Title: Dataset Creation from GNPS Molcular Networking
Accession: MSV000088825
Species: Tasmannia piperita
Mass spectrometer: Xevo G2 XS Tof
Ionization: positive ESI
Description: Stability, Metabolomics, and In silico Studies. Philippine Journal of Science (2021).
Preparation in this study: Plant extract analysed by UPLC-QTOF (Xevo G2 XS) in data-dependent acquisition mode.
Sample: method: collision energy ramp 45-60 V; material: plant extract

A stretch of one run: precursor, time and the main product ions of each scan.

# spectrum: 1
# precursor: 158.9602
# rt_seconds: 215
Peak m/z	Rel. Int.
72.932	999
62.008	746
63.016	639
59.921	375
61.000	308
89.038	275
55.927	273
91.049	233
56.937	220
77.032	158
71.923	118
115.053	117
65.037	101
128.061	94

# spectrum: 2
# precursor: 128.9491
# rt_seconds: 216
Peak m/z	Rel. Int.
57.928	999
59.921	937
71.923	388
81.935	331
72.928	310
55.927	239
83.940	224
74.010	206
70.937	176
98.960	170
80.932	161
62.006	158
115.048	158
77.039	140

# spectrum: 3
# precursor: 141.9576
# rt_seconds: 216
Peak m/z	Rel. Int.
60.983	999
59.923	758
62.975	653
67.928	222
61.923	145
57.922	134
75.021	128
74.010	105
77.035	86
83.921	82
127.053	75
89.038	69
90.913	67
100.015	67

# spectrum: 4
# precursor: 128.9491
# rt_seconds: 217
Peak m/z	Rel. Int.
97.949	999
98.958	704
57.925	453
72.933	415
77.033	298
108.055	263
81.935	251
74.017	234
85.924	231
69.982	205
89.036	199
59.921	181
61.002	123
71.918	123

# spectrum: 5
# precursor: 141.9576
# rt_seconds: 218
Peak m/z	Rel. Int.
60.981	999
59.926	613
62.974	399
67.931	384
57.926	252
83.918	207
74.010	183
115.055	127
89.032	125
86.013	106
62.014	101
77.035	97
126.049	95
72.930	86

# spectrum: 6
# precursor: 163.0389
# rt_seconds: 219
Peak m/z	Rel. Int.
62.008	999
63.016	892
67.930	591
61.002	392
89.038	197
83.929	177
77.033	168
59.996	157
86.013	116
65.932	83
84.935	61
64.017	55
91.049	55
66.930	49

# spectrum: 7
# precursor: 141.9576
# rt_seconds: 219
Peak m/z	Rel. Int.
60.984	999
62.977	784
59.924	770
139.047	616
80.971	360
67.930	204
74.010	194
61.915	183
65.030	162
77.033	149
90.045	135
102.043	130
127.051	126
115.053	120

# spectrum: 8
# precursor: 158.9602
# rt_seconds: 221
Peak m/z	Rel. Int.
72.933	999
63.016	964
62.010	834
61.000	368
91.049	363
89.034	328
77.035	274
55.928	259
71.922	189
90.041	167
75.019	113
102.041	90
115.050	89
74.012	82

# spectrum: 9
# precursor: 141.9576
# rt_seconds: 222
Peak m/z	Rel. Int.
60.981	999
62.974	528
59.923	473
67.928	270
74.009	260
57.929	126
51.939	89
91.053	86
115.050	83
116.056	83
62.008	76
77.033	71
127.055	65
90.909	62

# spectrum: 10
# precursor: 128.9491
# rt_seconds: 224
Peak m/z	Rel. Int.
55.928	999
98.014	970
57.929	802
75.017	669
59.924	648
51.012	514
74.009	493
72.932	397
81.937	347
63.013	343
83.931	313
77.032	293
80.938	276
60.978	268

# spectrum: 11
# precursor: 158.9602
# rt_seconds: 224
Peak m/z	Rel. Int.
89.034	999
72.932	592
63.014	432
62.011	386
61.002	217
77.035	203
55.925	150
59.923	125
76.926	102
90.039	86
71.923	83
74.007	77
115.044	68
91.055	64

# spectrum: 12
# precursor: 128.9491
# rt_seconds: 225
Peak m/z	Rel. Int.
57.929	999
59.962	606
75.942	571
72.935	437
74.010	240
55.930	233
81.931	221
60.975	183
62.008	174
113.027	157
98.956	134
77.035	122
67.930	118
97.001	108

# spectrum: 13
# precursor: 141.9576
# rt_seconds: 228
Peak m/z	Rel. Int.
60.981	999
59.924	861
77.021	629
62.977	546
83.918	364
74.012	286
73.002	188
98.991	182
78.998	169
89.028	165
67.930	137
61.919	130
87.024	121
78.035	117

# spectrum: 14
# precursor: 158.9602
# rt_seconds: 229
Peak m/z	Rel. Int.
72.933	999
63.018	891
62.010	567
102.043	490
128.061	399
61.003	392
77.033	366
55.927	346
74.002	346
89.034	343
71.923	340
115.039	234
91.051	227
127.048	205

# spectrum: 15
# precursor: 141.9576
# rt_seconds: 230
Peak m/z	Rel. Int.
62.977	999
60.983	986
61.919	909
59.924	845
115.044	254
77.033	252
67.928	170
74.009	135
102.043	130
75.017	123
127.055	119
57.929	104
128.063	104
65.032	101

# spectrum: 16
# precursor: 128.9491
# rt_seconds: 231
Peak m/z	Rel. Int.
57.931	999
81.926	438
77.941	428
74.002	398
59.923	395
61.002	382
72.933	353
98.010	264
86.007	251
113.038	248
83.934	235
87.020	215
76.031	160
91.053	160

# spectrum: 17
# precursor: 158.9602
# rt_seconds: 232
Peak m/z	Rel. Int.
72.933	999
63.014	532
128.063	429
91.049	370
62.008	356
89.034	329
115.053	251
55.925	244
61.000	226
71.927	214
77.035	165
129.065	129
101.037	116
78.037	111

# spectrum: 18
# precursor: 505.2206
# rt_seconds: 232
Peak m/z	Rel. Int.
151.038	999
123.042	335
135.042	137
147.044	133
139.037	101
105.069	89
77.035	73
109.100	69
95.080	67
91.049	66
152.043	62
163.036	58
119.046	51
121.026	48

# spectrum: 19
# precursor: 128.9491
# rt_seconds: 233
Peak m/z	Rel. Int.
74.932	999
57.925	533
72.935	385
65.033	382
88.017	374
60.989	350
77.035	269
81.937	266
63.018	261
62.010	250
74.012	245
114.043	243
83.934	235
78.041	211

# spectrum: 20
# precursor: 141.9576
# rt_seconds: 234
Peak m/z	Rel. Int.
60.978	999
62.977	890
59.923	869
89.034	499
77.032	325
87.016	246
115.055	229
62.011	220
67.931	197
73.002	168
74.005	160
128.061	136
82.940	134
65.033	105

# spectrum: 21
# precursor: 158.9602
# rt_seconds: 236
Peak m/z	Rel. Int.
76.929	999
72.930	979
55.925	960
87.016	929
77.032	880
60.997	813
89.034	731
62.008	689
115.048	563
63.018	552
110.002	403
128.058	400
71.930	377
103.048	261

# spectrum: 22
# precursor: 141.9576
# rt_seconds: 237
Peak m/z	Rel. Int.
60.979	999
59.923	545
62.977	447
89.034	247
67.931	245
65.076	226
115.055	191
128.063	148
90.913	110
83.929	103
75.005	92
77.033	85
76.024	75
78.041	67

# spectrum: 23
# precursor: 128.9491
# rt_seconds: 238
Peak m/z	Rel. Int.
81.898	999
57.928	787
87.020	755
74.012	712
59.923	515
75.019	515
72.935	413
71.923	362
98.962	354
115.053	319
77.033	311
86.011	260
102.045	256
62.008	236

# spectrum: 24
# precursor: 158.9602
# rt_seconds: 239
Peak m/z	Rel. Int.
72.933	999
63.018	602
77.033	546
115.057	435
62.010	428
89.032	414
91.049	308
78.044	292
128.061	196
55.927	184
102.043	167
61.000	159
84.999	158
116.064	141

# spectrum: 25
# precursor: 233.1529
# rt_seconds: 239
Peak m/z	Rel. Int.
77.033	999
91.051	699
128.061	602
105.062	466
116.056	431
189.079	286
79.051	269
150.034	241
65.035	211
104.951	210
115.050	206
117.063	202
57.925	188
103.050	185

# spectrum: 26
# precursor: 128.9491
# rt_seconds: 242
Peak m/z	Rel. Int.
57.928	999
74.012	676
59.923	521
75.015	460
77.032	444
72.932	346
89.034	321
62.006	317
63.018	310
115.050	304
86.009	300
127.058	258
61.002	209
126.043	193

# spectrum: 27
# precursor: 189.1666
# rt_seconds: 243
Peak m/z	Rel. Int.
108.902	999
106.904	817
91.049	630
77.035	621
115.050	360
65.035	192
116.058	164
79.049	159
92.046	155
128.065	149
129.068	149
78.039	141
93.052	135
117.063	125

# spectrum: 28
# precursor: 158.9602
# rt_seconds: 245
Peak m/z	Rel. Int.
72.932	999
77.037	777
115.050	497
89.038	486
63.019	457
62.010	423
128.063	325
91.053	296
127.051	280
92.054	232
55.927	221
88.040	221
61.007	205
102.045	169

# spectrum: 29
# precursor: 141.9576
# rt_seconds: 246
Peak m/z	Rel. Int.
60.979	999
62.979	759
59.926	717
127.032	359
89.032	325
62.008	260
115.048	225
74.010	187
128.061	182
77.030	143
102.037	131
67.926	129
75.015	111
83.921	104

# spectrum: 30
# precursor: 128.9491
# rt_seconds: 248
Peak m/z	Rel. Int.
54.927	999
57.928	726
59.924	566
55.928	514
72.933	367
74.010	266
86.009	228
62.006	189
67.930	171
77.033	171
75.014	145
81.933	142
76.025	129
98.962	129
